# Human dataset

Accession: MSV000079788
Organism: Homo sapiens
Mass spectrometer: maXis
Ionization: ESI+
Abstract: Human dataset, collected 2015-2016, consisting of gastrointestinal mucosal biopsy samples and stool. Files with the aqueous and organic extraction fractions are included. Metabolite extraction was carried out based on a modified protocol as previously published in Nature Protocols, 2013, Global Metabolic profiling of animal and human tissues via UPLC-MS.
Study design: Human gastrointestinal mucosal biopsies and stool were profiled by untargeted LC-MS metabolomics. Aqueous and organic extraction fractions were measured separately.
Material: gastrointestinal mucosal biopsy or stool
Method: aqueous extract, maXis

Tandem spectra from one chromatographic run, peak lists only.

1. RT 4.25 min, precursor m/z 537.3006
m/e & RA \\
110.072 & 31 \\
120.080 & 20 \\
129.064 & 24 \\
129.102 & 100 \\
155.083 & 20 \\
155.119 & 22 \\
159.088 & 22 \\
169.109 & 18 \\
173.127 & 18 \\
185.128 & 27 \\
187.070 & 43 \\
204.098 & 20 \\
215.134 & 20 \\
217.075 & 20 \\
220.154 & 22 \\
226.116 & 30 \\
227.098 & 41 \\
228.099 & 18 \\
239.152 & 20 \\
245.126 & 27 \\
246.179 & 24 \\
276.171 & 29 \\
286.150 & 23 \\
304.164 & 27 \\
311.200 & 26 \\
361.203 & 19 \\
374.168 & 38 \\
389.256 & 26 \\
395.154 & 25 \\
401.214 & 21 \\
430.198 & 20 \\
452.211 & 19 \\
467.299 & 19 \\
470.312 & 22 \\
497.215 & 18 \\
529.249 & 21 \\

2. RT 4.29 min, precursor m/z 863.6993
m/e & RA \\
93.043 & 13 \\
129.102 & 53 \\
144.064 & 15 \\
171.116 & 13 \\
173.094 & 14 \\
173.127 & 100 \\
174.128 & 13 \\
183.150 & 36 \\
195.076 & 14 \\
195.113 & 13 \\
201.123 & 68 \\
202.125 & 17 \\
211.139 & 18 \\
226.080 & 13 \\
226.122 & 13 \\
239.148 & 13 \\
241.084 & 12 \\
243.105 & 16 \\
245.127 & 15 \\
252.131 & 12 \\
258.104 & 18 \\
272.157 & 45 \\
294.175 & 14 \\
325.152 & 12 \\
325.185 & 23 \\
343.187 & 12 \\
355.198 & 22 \\
373.203 & 30 \\
436.212 & 19 \\
453.243 & 17 \\
454.245 & 14 \\
509.761 & 12 \\
534.265 & 13 \\
550.142 & 16 \\
552.306 & 19 \\
622.035 & 19 \\

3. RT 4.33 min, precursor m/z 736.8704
m/e & RA \\
102.054 & 25 \\
110.072 & 23 \\
120.079 & 28 \\
129.104 & 49 \\
132.103 & 47 \\
155.087 & 24 \\
157.132 & 26 \\
159.091 & 68 \\
173.092 & 33 \\
173.131 & 25 \\
183.074 & 24 \\
201.085 & 41 \\
203.138 & 86 \\
214.119 & 68 \\
216.101 & 29 \\
230.114 & 22 \\
244.092 & 100 \\
258.105 & 39 \\
287.132 & 38 \\
313.190 & 44 \\
315.125 & 83 \\
343.157 & 23 \\
372.193 & 25 \\
377.189 & 24 \\
397.210 & 39 \\
447.220 & 31 \\
456.222 & 24 \\
471.267 & 30 \\
537.287 & 24 \\
585.305 & 46 \\
622.025 & 23 \\
635.792 & 33 \\
636.312 & 24 \\
656.331 & 22 \\
684.366 & 25 \\
736.877 & 30 \\

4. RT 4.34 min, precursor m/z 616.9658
m/e & RA \\
110.070 & 44 \\
120.081 & 27 \\
121.082 & 22 \\
126.055 & 20 \\
129.102 & 77 \\
147.110 & 29 \\
152.055 & 24 \\
153.068 & 24 \\
159.077 & 55 \\
159.111 & 41 \\
161.094 & 22 \\
167.116 & 21 \\
173.130 & 23 \\
187.067 & 31 \\
193.101 & 27 \\
195.086 & 25 \\
198.081 & 25 \\
223.106 & 22 \\
237.121 & 100 \\
238.128 & 23 \\
246.180 & 20 \\
268.134 & 29 \\
282.116 & 22 \\
285.134 & 43 \\
315.195 & 25 \\
340.186 & 20 \\
351.955 & 21 \\
396.218 & 20 \\
400.153 & 21 \\
412.178 & 21 \\
432.688 & 22 \\
437.198 & 20 \\
475.990 & 25 \\
540.005 & 59 \\
558.012 & 25 \\
600.272 & 24 \\

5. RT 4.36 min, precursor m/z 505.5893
m/e & RA \\
101.073 & 4 \\
103.052 & 6 \\
110.071 & 35 \\
120.080 & 100 \\
121.085 & 7 \\
129.062 & 6 \\
129.102 & 38 \\
130.068 & 4 \\
131.082 & 4 \\
136.081 & 6 \\
143.119 & 6 \\
157.062 & 7 \\
162.089 & 5 \\
166.061 & 7 \\
175.070 & 5 \\
175.117 & 4 \\
181.106 & 8 \\
187.104 & 4 \\
191.116 & 6 \\
192.074 & 6 \\
203.065 & 15 \\
204.132 & 12 \\
209.101 & 16 \\
223.154 & 9 \\
235.111 & 5 \\
251.149 & 10 \\
252.169 & 4 \\
260.087 & 14 \\
286.137 & 6 \\
344.170 & 4 \\
366.177 & 4 \\
379.210 & 4 \\
383.203 & 5 \\
407.151 & 4 \\
437.208 & 7 \\
480.214 & 9 \\

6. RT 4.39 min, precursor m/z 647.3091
m/e & RA \\
110.071 & 100 \\
120.079 & 16 \\
129.102 & 39 \\
136.057 & 19 \\
136.078 & 20 \\
155.080 & 26 \\
159.075 & 18 \\
173.093 & 20 \\
175.113 & 21 \\
183.113 & 16 \\
184.108 & 14 \\
187.100 & 19 \\
188.105 & 15 \\
202.114 & 15 \\
211.068 & 15 \\
226.083 & 21 \\
227.153 & 18 \\
243.133 & 22 \\
277.127 & 14 \\
283.136 & 15 \\
289.036 & 15 \\
297.123 & 15 \\
301.123 & 17 \\
325.824 & 14 \\
341.148 & 19 \\
344.199 & 16 \\
359.681 & 15 \\
368.205 & 15 \\
382.142 & 20 \\
391.663 & 16 \\
415.224 & 16 \\
483.319 & 15 \\
509.273 & 18 \\
519.773 & 17 \\
598.860 & 14 \\
600.296 & 19 \\

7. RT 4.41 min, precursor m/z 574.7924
m/e & RA \\
106.052 & 32 \\
120.079 & 53 \\
129.102 & 100 \\
130.106 & 31 \\
136.075 & 21 \\
158.089 & 23 \\
169.103 & 27 \\
171.076 & 23 \\
171.111 & 27 \\
174.137 & 22 \\
185.094 & 27 \\
186.128 & 24 \\
201.123 & 48 \\
209.087 & 27 \\
209.138 & 26 \\
213.084 & 35 \\
225.158 & 24 \\
226.120 & 29 \\
227.117 & 23 \\
255.109 & 24 \\
268.096 & 26 \\
272.130 & 34 \\
285.186 & 22 \\
286.107 & 30 \\
350.190 & 63 \\
368.188 & 24 \\
385.217 & 25 \\
428.262 & 28 \\
456.249 & 51 \\
462.726 & 23 \\
473.277 & 58 \\
474.277 & 24 \\
489.258 & 27 \\
519.221 & 23 \\
526.265 & 25 \\
572.028 & 36 \\

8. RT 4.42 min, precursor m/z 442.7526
m/e & RA \\
91.060 & 13 \\
110.072 & 17 \\
120.080 & 34 \\
125.104 & 19 \\
127.084 & 19 \\
129.100 & 53 \\
134.065 & 13 \\
136.074 & 35 \\
138.129 & 18 \\
141.102 & 18 \\
143.080 & 56 \\
143.117 & 13 \\
144.083 & 23 \\
147.113 & 34 \\
155.082 & 16 \\
157.138 & 14 \\
183.111 & 17 \\
185.089 & 38 \\
191.085 & 21 \\
200.138 & 13 \\
201.125 & 100 \\
202.119 & 14 \\
213.086 & 60 \\
226.154 & 41 \\
228.132 & 20 \\
229.118 & 39 \\
238.152 & 16 \\
257.138 & 22 \\
283.172 & 22 \\
343.157 & 17 \\
356.264 & 15 \\
364.233 & 15 \\
382.242 & 17 \\
424.310 & 14 \\
428.245 & 16 \\
431.184 & 16 \\

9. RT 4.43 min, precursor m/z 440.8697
m/e & RA \\
104.052 & 23 \\
110.071 & 22 \\
127.084 & 21 \\
129.102 & 48 \\
136.071 & 17 \\
141.101 & 22 \\
143.083 & 42 \\
147.110 & 11 \\
155.081 & 43 \\
155.119 & 14 \\
156.103 & 12 \\
183.110 & 28 \\
185.090 & 23 \\
185.127 & 11 \\
191.084 & 23 \\
200.141 & 17 \\
201.123 & 100 \\
202.129 & 17 \\
205.068 & 12 \\
213.085 & 62 \\
214.091 & 17 \\
214.121 & 11 \\
226.153 & 28 \\
228.170 & 18 \\
229.117 & 39 \\
246.143 & 13 \\
246.177 & 21 \\
253.169 & 14 \\
265.159 & 15 \\
283.170 & 21 \\
291.926 & 11 \\
300.130 & 12 \\
325.221 & 11 \\
326.172 & 20 \\
354.243 & 12 \\
382.245 & 21 \\

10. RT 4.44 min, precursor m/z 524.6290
m/e & RA \\
120.081 & 100 \\
129.102 & 36 \\
157.138 & 13 \\
158.092 & 18 \\
159.075 & 35 \\
159.112 & 40 \\
169.095 & 15 \\
173.126 & 23 \\
175.118 & 34 \\
187.106 & 14 \\
187.146 & 21 \\
189.085 & 23 \\
206.109 & 12 \\
213.089 & 13 \\
216.133 & 15 \\
233.162 & 50 \\
240.132 & 29 \\
242.149 & 13 \\
252.135 & 17 \\
254.152 & 16 \\
261.167 & 14 \\
270.148 & 37 \\
283.190 & 17 \\
288.155 & 17 \\
296.197 & 13 \\
299.171 & 13 \\
317.186 & 15 \\
322.161 & 14 \\
352.158 & 16 \\
357.183 & 14 \\
385.460 & 14 \\
437.772 & 12 \\
449.275 & 13 \\
464.113 & 12 \\
498.293 & 12 \\
500.318 & 13 \\

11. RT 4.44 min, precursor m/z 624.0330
m/e & RA \\
393.969 & 3 \\
415.971 & 2 \\
455.986 & 3 \\
475.991 & 3 \\
477.987 & 5 \\
540.005 & 11 \\
558.015 & 3 \\
622.029 & 100 \\
624.032 & 2 \\

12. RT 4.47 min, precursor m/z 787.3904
m/e & RA \\
110.071 & 23 \\
116.072 & 41 \\
129.067 & 25 \\
129.101 & 36 \\
136.075 & 52 \\
157.060 & 37 \\
159.113 & 40 \\
161.092 & 100 \\
169.094 & 22 \\
171.080 & 27 \\
175.069 & 28 \\
186.085 & 30 \\
188.073 & 22 \\
189.085 & 88 \\
190.089 & 33 \\
200.103 & 30 \\
201.108 & 31 \\
214.120 & 27 \\
228.097 & 22 \\
228.128 & 25 \\
242.148 & 22 \\
246.112 & 23 \\
256.124 & 31 \\
263.137 & 27 \\
270.144 & 43 \\
272.131 & 23 \\
283.136 & 26 \\
285.114 & 24 \\
285.163 & 25 \\
288.156 & 26 \\
297.117 & 25 \\
327.126 & 22 \\
357.169 & 45 \\
398.163 & 22 \\
413.175 & 23 \\
426.202 & 36 \\
